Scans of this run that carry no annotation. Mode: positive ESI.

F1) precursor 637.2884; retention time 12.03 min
133.095:6 147.116:15 189.161:6 198.025:6 283.107:6 295.101:7 337.016:42 338.020:10 355.186:13 393.077:55 394.078:12 469.109:10 525.166:37 526.172:14 581.228:100 582.234:26 583.238:14 637.289:33

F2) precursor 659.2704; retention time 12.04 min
182.033:15 186.977:15 200.028:17 243.058:16 301.138:21 318.791:15 327.159:18 329.175:14 337.170:23 352.248:15 375.149:14 400.166:17 419.309:15 532.349:18 550.530:16 579.950:14 616.168:24 659.272:100

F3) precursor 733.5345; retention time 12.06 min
163.147:2 180.137:2 214.024:2 241.156:2 262.104:2 269.056:2 285.135:2 356.186:2 388.281:2 408.369:2 432.139:2 495.246:2 601.164:2 677.971:2 690.052:2 708.323:2 730.680:2 733.535:100

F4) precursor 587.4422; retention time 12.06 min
245.929:4 263.903:3 269.940:3 290.941:3 299.135:5 301.135:3 311.947:3 334.167:3 335.168:4 340.153:3 345.271:3 367.136:3 393.955:4 431.078:3 434.970:3 558.017:7 564.988:4 587.442:100

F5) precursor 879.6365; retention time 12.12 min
65.929:4 169.195:7 175.137:4 257.252:5 294.875:4 338.142:4 345.314:6 403.239:5 439.088:4 451.414:4 521.906:4 547.966:4 563.141:4 668.101:5 811.032:4 850.121:4 856.671:5 879.635:100

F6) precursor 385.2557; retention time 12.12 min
115.959:26 118.997:25 121.013:100 122.014:20 137.007:81 139.027:20 153.004:58 155.019:27 155.987:19 171.012:53 189.123:17 207.033:22 251.148:19 252.144:20 252.163:18 319.048:37 342.237:20 383.319:23

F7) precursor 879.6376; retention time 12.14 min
143.067:3 167.110:3 174.984:3 175.144:3 177.109:4 177.141:4 214.228:3 257.239:5 263.005:3 566.013:3 584.068:4 672.980:3 726.155:3 821.607:3 834.499:3 836.487:3 875.662:4 879.633:100

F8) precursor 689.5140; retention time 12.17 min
109.097:5 173.001:4 266.985:5 291.211:5 327.229:7 361.186:5 361.211:5 478.174:5 487.078:5 520.984:5 539.996:10 540.029:8 562.014:5 602.010:7 622.032:11 623.037:6 686.482:5 689.513:100

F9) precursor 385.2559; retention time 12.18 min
104.981:18 115.959:19 118.998:18 121.014:100 122.013:18 123.007:17 137.009:67 138.009:20 153.005:48 155.019:16 164.163:17 171.015:51 234.138:17 251.150:22 252.147:18 267.147:29 319.054:42 321.048:14

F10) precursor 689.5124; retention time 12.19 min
184.078:2 254.249:2 269.076:2 323.203:2 329.170:3 363.208:2 464.092:2 477.813:2 477.978:2 514.535:2 519.996:3 532.347:2 556.421:2 602.019:6 635.979:2 647.662:2 668.656:2 689.514:100

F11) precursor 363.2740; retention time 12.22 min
104.980:10 118.996:10 119.995:12 121.013:90 122.011:19 137.007:100 138.012:9 139.007:10 153.003:66 155.018:21 156.018:9 171.016:52 172.015:10 189.074:11 249.139:10 251.144:14 252.155:10 281.115:16

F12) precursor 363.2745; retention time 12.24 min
118.998:10 121.014:100 122.013:7 123.015:9 137.008:100 138.009:12 139.003:7 153.003:74 155.019:21 156.022:8 171.013:45 173.008:11 233.137:12 249.128:8 251.150:26 279.108:7 323.207:7 341.241:9

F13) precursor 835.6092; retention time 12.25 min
175.129:2 213.219:3 257.245:2 258.252:2 301.270:3 314.205:2 345.071:2 407.296:2 462.056:2 465.274:2 470.218:2 527.237:2 541.324:2 605.084:2 626.650:2 786.177:3 817.584:2 835.609:100

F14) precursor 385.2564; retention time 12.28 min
118.999:29 119.997:21 121.013:94 137.008:100 138.009:30 138.989:16 153.003:43 155.018:30 171.014:34 183.004:16 187.952:19 227.126:14 233.141:19 251.150:33 267.141:25 319.052:14 345.250:15 360.252:17

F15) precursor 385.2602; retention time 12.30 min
121.014:100 122.015:10 123.012:12 137.009:39 137.964:8 138.009:10 148.979:7 153.004:50 155.017:11 162.143:8 171.014:20 226.975:9 233.146:21 251.155:8 252.158:7 267.153:10 301.036:10 319.055:11

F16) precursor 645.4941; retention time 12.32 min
138.128:6 180.049:6 202.025:7 211.157:7 251.094:6 265.943:6 295.298:6 327.243:7 328.075:6 329.184:7 352.267:6 371.762:6 389.134:6 407.248:6 440.983:6 457.053:6 642.939:7 645.497:100

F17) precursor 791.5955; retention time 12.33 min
170.203:4 176.139:4 191.189:4 234.085:4 246.240:4 252.082:4 328.118:4 333.131:4 337.031:4 362.999:3 379.173:4 404.429:4 507.951:4 512.175:4 518.502:5 520.522:4 547.135:4 791.595:100

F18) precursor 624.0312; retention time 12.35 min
393.970:4 413.973:4 455.987:3 475.992:4 477.987:6 540.005:15 558.015:5 622.028:100 624.031:3

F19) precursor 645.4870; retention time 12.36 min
115.956:4 169.999:4 184.023:4 188.020:4 235.021:4 241.050:5 310.109:5 327.182:4 329.179:7 345.869:5 361.176:5 407.304:6 418.077:4 435.193:4 526.014:4 563.419:4 593.875:4 645.490:100

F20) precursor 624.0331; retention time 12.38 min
393.969:4 455.986:4 475.992:4 477.986:7 540.005:14 558.015:5 622.028:100 624.032:3

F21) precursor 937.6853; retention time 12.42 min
162.121:5 177.127:6 221.136:5 237.168:5 259.295:5 323.194:4 429.137:5 455.191:5 507.733:6 552.856:5 578.187:5 617.891:5 669.096:6 672.092:4 782.940:5 793.163:5 801.262:5 937.683:100

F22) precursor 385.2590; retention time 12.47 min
109.102:19 118.999:20 121.014:85 122.015:27 123.009:18 137.010:100 138.011:11 142.120:14 149.137:12 153.003:59 171.017:71 184.968:11 207.841:12 233.138:23 251.148:22 267.140:14 322.315:13 383.441:17

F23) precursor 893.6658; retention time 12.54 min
125.127:3 177.116:4 203.101:5 221.138:4 241.261:3 245.142:3 278.870:4 325.146:3 455.248:3 466.020:4 467.803:3 508.125:3 521.252:4 609.439:4 640.102:4 683.075:3 800.056:4 893.667:100

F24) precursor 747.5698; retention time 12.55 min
173.139:6 204.017:6 205.146:5 312.170:5 339.234:5 352.263:5 353.857:6 355.208:7 389.196:4 393.214:5 407.323:5 419.362:4 460.339:6 489.348:5 542.694:5 661.332:6 662.488:5 747.565:100

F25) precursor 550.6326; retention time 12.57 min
142.941:9 155.101:7 187.030:7 196.949:8 222.031:7 263.095:7 276.996:7 287.114:7 293.832:8 298.344:15 299.347:8 339.199:7 355.200:8 358.211:9 466.120:7 493.994:10 548.081:8 550.632:100

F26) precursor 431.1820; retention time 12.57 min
119.086:6 133.066:6 136.082:6 171.118:6 193.024:6 193.057:7 203.188:6 207.031:7 211.037:6 279.153:5 317.880:6 333.243:6 353.197:6 383.341:6 415.150:10 416.155:11 429.346:7 431.180:100

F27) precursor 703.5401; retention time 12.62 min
131.988:10 170.000:6 184.018:15 186.014:7 188.021:14 198.042:8 268.109:8 336.170:8 338.191:27 339.200:13 356.211:6 357.207:11 360.331:7 375.213:10 398.241:6 630.095:6 658.520:6 703.538:100

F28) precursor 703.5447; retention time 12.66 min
135.089:7 142.003:7 156.033:8 184.077:10 212.055:13 282.135:9 336.187:9 338.200:25 339.206:15 340.201:9 355.208:20 357.214:18 363.289:7 375.229:13 393.198:7 553.990:7 685.420:7 703.547:100

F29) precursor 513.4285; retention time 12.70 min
118.924:5 124.969:5 145.105:5 195.006:5 200.032:5 210.990:5 252.079:7 257.081:6 283.276:9 283.314:5 305.024:5 367.811:5 398.069:5 410.092:5 411.014:7 467.321:5 508.098:7 513.427:100

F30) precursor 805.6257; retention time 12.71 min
162.122:6 164.921:5 205.150:5 321.285:5 330.326:6 347.973:6 368.269:5 377.833:5 391.316:6 409.287:5 421.342:5 450.738:5 465.741:5 568.054:5 570.373:5 622.152:5 787.531:5 805.626:100

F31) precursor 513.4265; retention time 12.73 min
137.137:10 144.960:10 185.162:10 191.961:11 195.002:12 197.025:10 203.178:10 233.085:10 256.265:20 281.135:11 284.269:24 317.075:11 323.761:12 436.273:10 443.251:11 454.250:11 468.153:11 513.431:100

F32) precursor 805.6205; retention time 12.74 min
164.084:4 169.030:4 211.073:4 302.290:4 311.002:4 337.148:4 388.210:4 436.780:5 483.165:4 490.384:4 510.204:4 536.302:4 588.302:4 617.640:4 626.067:4 642.497:4 787.265:4 805.619:100

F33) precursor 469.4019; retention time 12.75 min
111.118:5 117.099:5 156.018:6 162.994:5 194.121:5 196.876:5 209.161:9 210.099:5 212.057:5 235.157:5 254.106:5 257.168:5 279.021:5 330.116:6 413.362:5 466.550:6 467.553:5 469.397:100

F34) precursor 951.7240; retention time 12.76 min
97.103:10 117.093:9 121.056:8 135.113:10 232.010:13 360.328:9 458.724:8 485.206:10 486.889:10 517.076:9 545.647:9 589.790:10 659.260:11 664.212:9 754.023:10 780.251:10 873.363:9 951.726:100

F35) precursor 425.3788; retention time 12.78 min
110.087:8 133.001:7 145.001:12 156.988:10 159.001:10 162.979:9 174.998:11 179.015:10 185.017:11 187.016:12 189.013:15 191.012:8 199.124:7 206.035:8 225.032:9 263.210:7 341.210:11 425.379:100

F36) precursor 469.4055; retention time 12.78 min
125.028:8 125.066:9 158.998:8 159.035:8 170.161:8 171.010:8 204.097:10 209.126:7 217.097:8 218.117:8 241.123:11 280.097:7 281.143:8 323.185:7 367.373:7 435.344:9 466.545:10 469.403:100

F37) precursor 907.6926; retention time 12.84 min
161.134:7 177.119:8 222.840:6 227.238:7 348.002:7 403.364:8 428.142:6 429.105:7 433.791:6 437.338:7 497.800:6 613.046:7 623.137:7 662.590:8 813.444:6 822.392:7 905.413:6 907.692:100

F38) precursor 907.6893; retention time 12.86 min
175.133:8 176.155:6 187.070:6 214.217:7 228.887:6 241.204:6 258.249:5 292.839:6 297.014:7 331.260:6 341.203:5 438.208:5 443.153:7 506.220:6 549.331:7 588.015:6 748.340:6 907.691:100

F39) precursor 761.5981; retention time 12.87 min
119.090:9 133.093:9 155.067:9 184.904:10 211.157:10 226.877:11 284.832:9 305.247:9 373.241:10 396.293:9 431.737:10 474.841:10 485.486:10 522.238:9 538.871:9 600.127:10 654.140:10 761.591:100

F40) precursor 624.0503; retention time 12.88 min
476.003:3 478.002:7 540.020:15 558.031:4 622.046:100

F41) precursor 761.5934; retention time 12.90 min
167.081:10 175.136:10 195.135:9 199.098:9 236.010:9 334.074:8 371.213:8 395.293:14 396.303:12 397.079:8 440.355:8 459.347:10 502.073:9 543.325:8 561.437:9 711.488:8 734.707:8 761.594:100

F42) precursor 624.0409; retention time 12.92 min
476.001:3 477.996:6 540.013:13 558.024:4 622.038:100

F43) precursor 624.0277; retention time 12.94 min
393.967:5 455.981:4 475.988:4 477.982:6 539.999:17 558.009:4 622.021:100 624.024:3

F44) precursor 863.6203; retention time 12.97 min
285.280:8 315.130:8 315.186:8 325.833:8 380.119:8 393.050:8 415.283:13 448.038:8 474.764:8 488.043:8 523.528:9 539.290:8 584.831:11 608.711:9 772.208:8 793.956:8 802.042:7 863.624:100

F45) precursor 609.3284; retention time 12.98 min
188.001:16 195.001:14 221.179:12 263.981:12 270.937:13 271.094:15 273.104:12 299.180:13 302.949:17 335.138:12 364.182:14 437.278:12 461.091:15 477.344:14 560.352:13 566.452:12 574.490:14 609.324:100

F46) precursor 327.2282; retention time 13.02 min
105.061:11 109.098:13 124.088:11 135.078:12 152.072:13 153.123:12 171.113:10 177.172:11 187.105:10 201.175:15 209.130:11 222.144:10 241.197:11 247.248:19 285.276:21 307.240:10 325.212:16 327.226:100

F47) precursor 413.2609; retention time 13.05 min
170.997:23 173.973:7 179.097:8 186.976:7 189.014:39 209.065:7 210.196:8 216.016:8 252.898:8 265.098:8 274.234:11 299.166:7 301.135:48 303.152:9 356.214:8 395.288:10 411.393:8 413.261:100

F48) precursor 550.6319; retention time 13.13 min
133.096:3 163.112:3 175.101:4 210.074:3 257.252:3 267.114:3 298.350:5 299.353:6 309.096:4 320.095:3 389.288:3 427.022:3 437.208:3 452.916:3 495.333:3 548.489:4 548.801:3 550.631:100

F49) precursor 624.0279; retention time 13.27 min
393.967:4 455.982:3 475.991:4 477.986:6 540.001:16 558.011:5 622.024:100

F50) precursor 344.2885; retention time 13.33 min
133.097:11 135.076:10 136.069:9 138.953:13 160.977:10 167.080:13 169.024:11 187.147:11 203.177:12 219.211:9 246.184:12 272.219:12 273.206:21 274.213:10 287.123:10 287.160:14 342.265:10 344.289:100

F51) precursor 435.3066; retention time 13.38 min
119.087:10 153.015:10 193.048:67 194.048:19 209.008:25 209.043:100 210.042:19 210.072:10 211.052:14 212.092:10 226.038:9 229.002:10 243.117:12 321.164:36 322.178:14 323.171:12 417.375:10 435.308:17

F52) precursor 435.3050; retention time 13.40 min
131.084:14 169.020:15 173.043:15 187.124:12 193.049:100 194.048:17 195.044:15 209.044:73 210.050:24 211.047:24 219.064:13 225.035:16 226.028:13 227.021:18 256.990:13 305.168:13 321.164:48 326.188:12

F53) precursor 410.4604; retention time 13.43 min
109.099:14 110.098:8 123.119:10 137.135:8 175.059:8 201.164:8 215.247:8 223.990:8 227.019:8 240.965:8 244.054:8 271.084:9 281.055:9 321.274:9 325.230:9 373.251:9 395.282:17 410.461:100

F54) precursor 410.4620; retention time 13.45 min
103.902:12 109.060:11 111.116:11 126.138:12 159.999:12 174.132:11 184.977:10 214.248:15 215.273:11 242.289:18 297.158:13 299.152:11 301.130:16 311.162:11 318.015:11 334.352:11 395.282:13 410.465:100

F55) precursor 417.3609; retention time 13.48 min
128.985:11 136.066:14 149.021:100 150.025:11 162.909:14 167.037:13 167.999:12 193.050:40 209.044:25 236.166:11 244.141:12 266.856:11 309.145:14 398.288:12 415.245:13 415.299:17 415.377:11 417.360:32

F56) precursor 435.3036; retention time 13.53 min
109.077:11 120.994:11 149.025:11 186.033:13 193.049:100 209.002:13 209.044:86 210.049:14 211.047:21 227.021:11 285.178:14 305.177:17 306.184:10 321.169:16 322.173:15 323.182:13 433.349:12 435.303:10

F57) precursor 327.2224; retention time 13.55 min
116.046:5 143.983:7 149.133:7 163.120:7 165.112:7 179.013:6 190.105:7 192.870:7 206.099:7 241.147:6 275.082:6 284.283:6 297.139:7 307.199:6 310.784:6 313.185:6 325.206:10 327.221:100

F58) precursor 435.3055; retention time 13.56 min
137.135:12 149.020:18 193.049:59 194.049:22 207.798:13 209.044:100 210.051:30 211.039:19 211.061:14 225.036:11 261.246:11 301.111:14 305.170:25 321.170:20 322.170:15 327.215:15 343.238:11 435.303:15

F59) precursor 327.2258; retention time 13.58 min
91.053:9 95.095:12 140.109:10 148.017:10 148.087:10 178.003:9 195.992:11 233.905:15 238.871:11 256.262:13 285.275:10 289.217:10 294.177:11 309.240:9 312.242:10 325.206:15 325.249:9 327.224:100

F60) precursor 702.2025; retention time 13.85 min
223.060:38 225.042:18 266.996:20 281.048:43 282.048:16 285.005:42 297.077:16 299.058:51 300.059:20 341.016:20 355.064:100 356.067:27 357.067:18 359.021:46 360.024:15 371.095:30 372.098:25 429.083:24

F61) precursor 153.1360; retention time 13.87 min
95.048:12 96.076:9 98.084:14 99.080:12 109.077:11 111.092:12 112.098:15 124.098:8 125.106:12 136.053:11 153.138:100

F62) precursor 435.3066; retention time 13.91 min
118.075:11 123.082:16 133.017:19 143.989:9 189.050:10 193.051:55 194.052:20 195.046:13 209.045:100 210.048:34 211.042:28 305.176:26 306.176:15 321.169:23 322.165:10 323.189:15 345.156:9 377.198:9

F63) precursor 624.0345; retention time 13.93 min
475.994:4 477.990:5 540.006:14 558.017:4 622.030:100

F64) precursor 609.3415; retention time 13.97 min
111.116:12 126.084:13 147.114:11 148.073:13 249.147:11 281.136:11 282.034:13 284.992:13 299.068:12 319.086:13 327.229:12 355.364:12 435.343:12 491.405:13 524.280:12 529.395:11 550.619:11 609.344:100

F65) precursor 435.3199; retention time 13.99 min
93.067:12 95.088:10 123.115:11 135.089:10 155.072:11 193.056:69 207.033:10 207.074:10 209.051:100 210.054:15 211.066:16 225.049:13 265.080:11 305.186:14 321.169:22 349.190:11 396.158:10 433.311:11

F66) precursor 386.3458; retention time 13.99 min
95.086:5 97.108:4 121.106:5 135.110:4 147.081:4 149.133:4 174.043:4 189.172:4 213.014:4 244.172:5 303.314:7 322.319:8 327.226:6 339.200:5 357.192:4 370.310:7 384.324:12 386.347:100

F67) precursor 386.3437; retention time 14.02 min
95.055:14 113.064:14 128.107:14 134.068:15 137.007:13 153.132:15 161.175:15 163.038:17 241.083:18 251.159:17 283.199:14 285.835:15 297.153:17 317.203:13 327.189:23 329.218:16 370.063:14 386.344:100

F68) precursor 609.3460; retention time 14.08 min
107.968:12 119.086:11 155.072:13 165.154:14 184.105:12 236.094:14 250.158:15 258.834:13 270.046:14 299.202:12 309.284:12 443.293:12 461.450:12 494.415:14 521.440:12 561.493:12 607.445:12 609.344:100

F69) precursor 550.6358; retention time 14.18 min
103.005:7 115.073:7 126.000:7 141.076:6 200.973:6 206.023:6 213.163:7 233.224:8 298.351:15 323.137:6 326.235:7 344.168:7 475.993:6 477.460:6 494.001:8 495.005:6 531.406:7 550.637:100

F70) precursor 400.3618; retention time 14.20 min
114.990:5 115.969:7 142.973:5 145.113:5 179.072:7 189.162:5 213.055:5 221.940:5 284.269:5 299.193:5 307.247:5 310.181:5 320.068:5 343.173:5 349.001:5 357.245:6 398.344:10 400.360:100

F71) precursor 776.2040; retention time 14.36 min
149.042:16 223.056:32 224.055:14 225.037:15 266.990:11 281.042:20 284.998:31 297.071:16 299.050:29 341.005:13 355.058:100 356.055:31 357.057:17 359.016:40 360.018:13 371.088:32 429.072:26 430.073:14

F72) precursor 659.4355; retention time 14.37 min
133.057:8 133.087:14 134.018:10 309.169:10 347.274:10 355.156:8 371.171:8 393.131:10 419.237:18 445.250:8 493.271:9 515.122:9 584.370:9 595.887:10 641.518:10 647.989:13 657.322:10 659.436:100

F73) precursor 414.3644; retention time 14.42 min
72.899:48 95.083:55 120.088:59 123.124:51 124.119:47 147.114:48 148.972:45 220.103:50 241.146:46 257.044:45 277.208:47 300.138:45 323.161:50 327.173:69 370.200:57 395.274:100 397.278:49 412.366:86

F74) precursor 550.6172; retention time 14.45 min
133.085:6 135.069:6 149.139:5 199.091:6 228.922:5 255.059:6 264.261:6 273.975:7 298.339:9 300.359:6 309.337:8 310.667:7 344.340:6 382.171:6 405.393:7 493.992:9 548.588:6 550.614:100

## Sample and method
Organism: Homo sapiens
Mass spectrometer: maXis
Material: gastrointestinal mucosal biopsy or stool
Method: aqueous extract, maXis
Data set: Human dataset
Repository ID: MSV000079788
